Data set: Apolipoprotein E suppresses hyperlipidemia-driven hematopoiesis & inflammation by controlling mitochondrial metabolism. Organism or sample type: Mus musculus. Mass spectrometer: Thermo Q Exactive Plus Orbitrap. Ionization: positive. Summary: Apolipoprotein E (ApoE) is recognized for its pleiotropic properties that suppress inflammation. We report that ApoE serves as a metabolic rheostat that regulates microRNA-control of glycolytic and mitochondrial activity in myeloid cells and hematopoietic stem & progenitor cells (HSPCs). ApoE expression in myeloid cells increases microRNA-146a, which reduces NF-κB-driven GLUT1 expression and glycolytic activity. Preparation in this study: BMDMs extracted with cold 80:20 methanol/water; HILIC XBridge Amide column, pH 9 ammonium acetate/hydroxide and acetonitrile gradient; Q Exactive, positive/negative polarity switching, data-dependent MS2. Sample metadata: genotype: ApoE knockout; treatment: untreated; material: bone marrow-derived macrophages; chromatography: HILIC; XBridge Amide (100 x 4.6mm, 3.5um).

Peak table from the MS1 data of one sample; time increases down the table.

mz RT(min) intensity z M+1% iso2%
164.0292 10.85 3.3e5 - - -
506.0362 10.88 1.1e6 - - -
105.0384 10.88 7.8e5 - - -
78.0314 10.88 6.8e5 - - -
269.1623 10.88 3.7e5 - - -
626.9850 10.88 3.1e5 - - -
63.9974 10.88 2.6e5 - - -
608.9904 10.91 1.1e6 - - -
433.0438 10.91 4.8e5 - - -
667.9875 10.91 4.5e5 - - -
105.0320 10.91 3.7e5 - - -
64.0212 10.91 3.4e5 - - -
803.5198 10.91 3.0e5 - - -
119.0579 10.91 2.6e5 - - -
62.4864 10.91 1.7e5 - - -
105.0820 10.91 1.6e5 - - -
597.5116 10.94 1.2e6 - - -
690.9923 10.94 8.2e5 - - -
187.0247 10.94 4.7e5 - - -
187.0902 10.94 4.1e5 - - -
186.8996 10.94 3.0e5 - - -
858.9907 10.94 2.6e5 - - -
784.9754 10.96 9.5e5 - - -
731.9937 10.96 8.7e5 - - -
649.9912 10.96 8.0e5 - - -
585.4845 10.96 6.8e5 - - -
544.4830 10.96 6.0e5 - - -
64.0221 10.96 4.5e5 - - -
105.0043 10.96 4.1e5 - - -
773.4948 10.96 4.1e5 - - -
186.9756 10.96 3.6e5 - - -
732.4949 10.96 3.3e5 - - -
539.9725 10.96 2.6e5 - - -
105.0548 10.96 1.9e5 - - -
789.9895 10.99 1.2e6 1 26 -
620.9704 10.99 1.1e6 - - -
75.4437 10.99 1.1e6 - - -
830.9906 10.99 9.0e5 - - -
516.9870 10.99 8.0e5 - - -
84.5549 10.99 7.0e5 - - -
146.0133 10.99 6.6e5 - - -
854.9961 10.99 5.2e5 - - -
790.4903 10.99 4.9e5 2 61 -
609.4914 10.99 4.3e5 - - -
190.0028 10.99 2.9e5 - - -
66.4441 10.99 2.3e5 - - -
105.0155 10.99 1.9e5 - - -
80.0006 10.99 1.6e5 - - -
64.0020 10.99 1.6e5 - - -
702.9732 11.02 9.1e5 - - -
354.0087 11.02 5.7e5 - - -
75.5564 11.02 2.4e5 - - -
70.8891 11.02 1.5e5 - - -
269.0220 11.04 7.9e5 - - -
436.0119 11.04 5.3e5 - - -
186.9022 11.04 4.2e5 - - -
187.0146 11.04 3.3e5 - - -
650.4928 11.04 3.0e5 - - -
255.0334 11.04 2.9e5 - - -
380.0281 11.04 1.9e5 - - -
104.9978 11.07 7.7e5 - - -
105.0460 11.07 7.5e5 - - -
146.0251 11.07 5.6e5 - - -
146.0141 11.07 5.6e5 - - -
469.3280 11.07 3.6e5 - - -
104.9530 11.07 3.6e5 - - -
63.9971 11.07 3.6e5 - - -
105.0474 11.07 3.5e5 - - -
693.0187 11.07 2.0e5 - - -
870.0282 11.10 1.1e6 1 21 -
106.0393 11.10 1.0e6 - - -
692.5171 11.10 8.3e5 - - -
187.0081 11.10 7.4e5 - - -
774.5202 11.10 6.9e5 2 78 -
815.5222 11.10 6.9e5 - - -
610.5144 11.10 6.2e5 - - -
268.9496 11.10 5.2e5 - - -
187.0257 11.10 4.2e5 - - -
434.9842 11.10 3.5e5 - - -
233.0511 11.10 3.4e5 - - -
271.0641 11.10 3.1e5 - - -
185.8104 11.10 2.8e5 - - -
130.0499 11.10 2.7e5 - - -
733.5201 11.13 9.0e5 2 66 -
721.0172 11.13 8.8e5 - - -
856.5231 11.13 7.3e5 2 56 -
772.9948 11.13 6.3e5 - - -
186.9673 11.13 4.6e5 - - -
682.0194 11.13 4.2e5 - - -
64.0048 11.13 1.6e5 - - -
813.9961 11.15 4.5e5 - - -
474.0057 11.15 3.9e5 - - -
187.0872 11.15 3.8e5 - - -
810.0034 11.15 3.8e5 - - -
90.9767 11.15 2.5e5 - - -
166.0169 11.15 1.8e5 - - -
123.0528 11.18 4.2e5 - - -
621.9742 11.18 2.2e5 - - -
64.0186 11.21 4.0e5 - - -
105.0313 11.21 3.7e5 - - -
64.0221 11.21 2.6e5 - - -
146.0133 11.23 6.2e5 - - -
148.0230 11.23 4.1e5 - - -
269.0474 11.23 3.9e5 - - -
105.0048 11.23 3.4e5 - - -
104.9819 11.23 3.0e5 - - -
598.9901 11.23 2.9e5 - - -
203.9728 11.23 2.3e5 - - -
217.0057 11.23 2.2e5 - - -
574.9629 11.23 1.7e5 - - -
456.9652 11.26 7.5e5 - - -
187.0114 11.26 4.5e5 - - -
285.9758 11.26 3.5e5 - - -
253.0249 11.26 3.5e5 - - -
104.9538 11.26 3.3e5 - - -
186.9749 11.26 3.0e5 - - -
449.9817 11.26 2.6e5 - - -
171.0215 11.26 2.2e5 - - -
216.0222 11.26 1.9e5 - - -
187.0505 11.26 1.5e5 - - -
80.9479 11.29 1.2e6 - - -
556.9944 11.29 6.1e5 - - -
638.9970 11.29 4.9e5 - - -
270.9776 11.29 4.5e5 - - -
204.9674 11.29 4.1e5 - - -
367.9782 11.29 3.5e5 - - -
121.9744 11.29 3.4e5 - - -
721.0009 11.29 2.6e5 - - -
368.9730 11.29 2.5e5 - - -
164.9480 11.29 2.4e5 - - -
245.9578 11.29 1.3e5 - - -
610.0044 11.32 1.0e6 - - -
200.9747 11.32 9.5e5 - - -
282.9776 11.32 6.8e5 - - -
692.0071 11.32 6.0e5 - - -
364.9806 11.32 4.0e5 - - -
774.0094 11.32 4.0e5 - - -
446.9840 11.32 2.9e5 - - -
856.0108 11.32 2.3e5 - - -
67.0418 11.32 1.7e5 - - -
94.0526 11.32 1.2e5 - - -
149.0637 11.32 1.1e5 - - -
219.0352 11.34 7.5e5 - - -
178.0588 11.34 3.1e5 - - -
241.0173 11.34 2.6e5 - - -
447.9789 11.34 1.7e5 - - -
334.0116 11.34 1.7e5 - - -
105.0325 11.34 1.5e5 - - -
237.9641 11.34 1.2e5 - - -
147.9980 11.34 1.2e5 - - -
283.9730 11.34 7.6e4 - - -
223.0186 11.34 7.3e4 - - -
333.0278 11.37 9.1e5 - - -
458.9950 11.37 3.4e5 - - -
239.9830 11.37 3.4e5 - - -
540.9981 11.37 2.5e5 - - -
219.0973 11.37 1.6e5 - - -
622.9999 11.37 1.6e5 - - -
705.0014 11.37 1.1e5 - - -
271.9671 11.37 1.1e5 - - -
84.0572 11.37 9.4e4 - - -
74.0236 11.37 7.1e4 - - -
120.0033 11.37 5.2e4 - - -
355.0097 11.40 9.4e5 - - -
193.9826 11.40 7.5e5 - - -
376.9915 11.40 6.9e5 - - -
235.9672 11.40 4.0e5 - - -
257.9491 11.40 4.0e5 - - -
339.9520 11.40 2.3e5 - - -
88.0393 11.40 2.2e5 - - -
321.9858 11.40 2.2e5 - - -
275.9855 11.40 1.7e5 - - -
330.0979 11.40 1.5e5 - - -
355.9939 11.40 1.3e5 - - -
421.9551 11.40 1.3e5 - - -
116.0342 11.40 1.2e5 - - -
529.9817 11.40 1.2e5 - - -
457.1611 11.40 1.2e5 - - -
282.0435 11.40 1.1e5 - - -
503.9581 11.40 1.0e5 - - -
287.0085 11.40 6.7e4 - - -
249.9859 11.40 6.3e4 - - -
280.0919 11.43 8.2e5 - - -
359.1241 11.43 7.1e5 1 18 -
417.1171 11.43 6.8e5 1 15 -
439.0988 11.43 4.4e5 - - -
386.1237 11.43 4.2e5 1 20 -
215.9646 11.43 4.1e5 - - -
288.0872 11.43 3.9e5 - - -
251.0323 11.43 3.4e5 - - -
430.1612 11.43 3.2e5 - - -
461.0810 11.43 3.1e5 - - -
297.9675 11.43 2.9e5 - - -
375.0976 11.43 2.4e5 - - -
315.0870 11.43 2.2e5 - - -
402.0977 11.43 2.1e5 - - -
379.9707 11.43 1.8e5 - - -
334.1373 11.43 1.8e5 - - -
296.0652 11.43 1.7e5 - - -
191.0400 11.43 1.7e5 - - -
